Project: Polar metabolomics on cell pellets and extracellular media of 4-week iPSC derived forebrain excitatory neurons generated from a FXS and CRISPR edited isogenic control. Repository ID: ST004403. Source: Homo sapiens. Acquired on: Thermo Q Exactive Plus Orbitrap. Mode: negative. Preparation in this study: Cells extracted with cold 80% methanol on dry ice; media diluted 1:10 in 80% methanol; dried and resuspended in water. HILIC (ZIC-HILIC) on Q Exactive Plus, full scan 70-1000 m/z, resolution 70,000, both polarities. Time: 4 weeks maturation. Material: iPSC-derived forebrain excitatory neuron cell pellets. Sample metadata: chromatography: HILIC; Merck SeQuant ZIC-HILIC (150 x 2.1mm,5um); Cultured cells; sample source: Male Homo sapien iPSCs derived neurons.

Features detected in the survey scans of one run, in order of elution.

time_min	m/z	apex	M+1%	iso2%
14.31	167.045	8.9e4	-	-
14.31	84.027	8.3e4	-	-
14.33	94.003	2.8e5	-	-
14.33	118.004	1.8e5	-	-
14.33	126.030	1.5e5	-	-
14.33	97.003	1.2e5	-	-
14.33	155.045	1.2e5	-	-
14.33	168.041	1.1e5	-	-
14.33	153.066	1.0e5	-	-
14.33	187.073	9.4e4	-	-
14.33	181.051	8.6e4	-	-
14.33	164.057	8.2e4	-	-
14.33	106.048	8.1e4	-	-
14.33	139.061	8.1e4	-	-
14.36	228.089	3.3e5	14	-
14.36	225.089	2.4e5	-	-
14.36	243.100	2.2e5	-	-
14.36	232.084	2.2e5	-	-
14.36	185.046	2.1e5	-	-
14.36	226.073	2.0e5	-	-
14.36	240.089	2.0e5	-	-
14.36	76.987	1.9e5	-	-
14.36	229.084	1.9e5	-	-
14.36	239.105	1.8e5	-	-
14.36	143.035	1.8e5	-	-
14.36	189.041	1.7e5	-	-
14.36	144.019	1.6e5	-	-
14.36	230.105	1.6e5	-	-
14.36	220.084	1.5e5	-	-
14.36	192.077	1.5e5	-	-
14.36	230.068	1.5e5	-	-
14.36	244.084	1.4e5	-	-
14.36	269.116	1.4e5	-	-
14.36	246.100	1.3e5	-	-
14.36	141.030	1.3e5	-	-
14.36	146.046	1.3e5	-	-
14.36	231.089	1.3e5	-	-
14.36	253.085	1.3e5	-	-
14.36	227.068	1.2e5	-	-
14.36	206.068	1.2e5	-	-
14.36	180.041	1.2e5	-	-
14.36	223.074	1.1e5	-	-
14.36	271.095	1.1e5	-	-
14.36	182.056	1.1e5	-	-
14.36	268.096	1.1e5	-	-
14.36	109.003	1.1e5	-	-
14.36	215.057	1.1e5	-	-
14.36	139.014	1.1e5	-	-
14.36	258.100	1.1e5	-	-
14.36	257.116	1.1e5	-	-
14.36	259.095	1.0e5	-	-
14.36	251.105	9.6e4	-	-
14.36	217.084	9.5e4	-	-
14.36	221.068	9.3e4	-	-
14.36	204.052	9.3e4	-	-
14.36	227.105	9.2e4	-	-
14.36	186.041	8.8e4	-	-
14.36	172.070	8.6e4	-	-
14.36	283.095	8.4e4	-	-
14.36	127.014	8.4e4	-	-
14.36	165.066	8.1e4	-	-
14.36	281.116	8.0e4	-	-
14.36	152.082	8.0e4	-	-
14.36	195.051	8.0e4	-	-
14.36	242.068	8.0e4	-	-
14.55	101.023	6.2e5	-	-
14.74	136.051	5.2e5	-	-
14.74	156.942	1.1e5	-	-
14.77	232.084	8.0e4	-	-
14.84	92.024	5.9e5	-	-
14.84	74.992	2.2e5	-	-
14.84	228.089	1.3e5	-	-
14.84	94.003	1.1e5	-	-
14.87	117.020	1.4e5	-	-
14.87	132.019	1.0e5	-	-
14.87	142.040	9.8e4	-	-
14.87	241.084	8.7e4	-	-
14.87	243.100	8.2e4	-	-
14.87	255.100	8.1e4	-	-
14.89	203.057	9.1e4	-	-
14.89	225.089	9.2e4	-	-
14.91	114.019	2.2e5	-	-
15.04	93.008	6.8e5	-	-
15.04	108.019	6.7e5	-	-
15.04	186.078	6.1e5	-	-
15.04	149.046	5.7e5	-	-
15.04	202.073	5.1e5	-	-
15.04	172.062	4.7e5	-	-
15.04	133.040	4.5e5	-	-
15.04	177.077	4.4e5	-	-
15.04	146.035	4.4e5	-	-
15.04	116.024	4.2e5	-	-
15.04	216.089	3.7e5	-	-
15.04	150.030	3.5e5	-	-
15.04	158.046	3.4e5	-	-
15.04	190.073	3.4e5	-	-
15.04	201.078	3.3e5	-	-
15.04	188.057	3.0e5	-	-
15.04	174.067	3.0e5	-	-
15.04	166.061	2.9e5	-	-
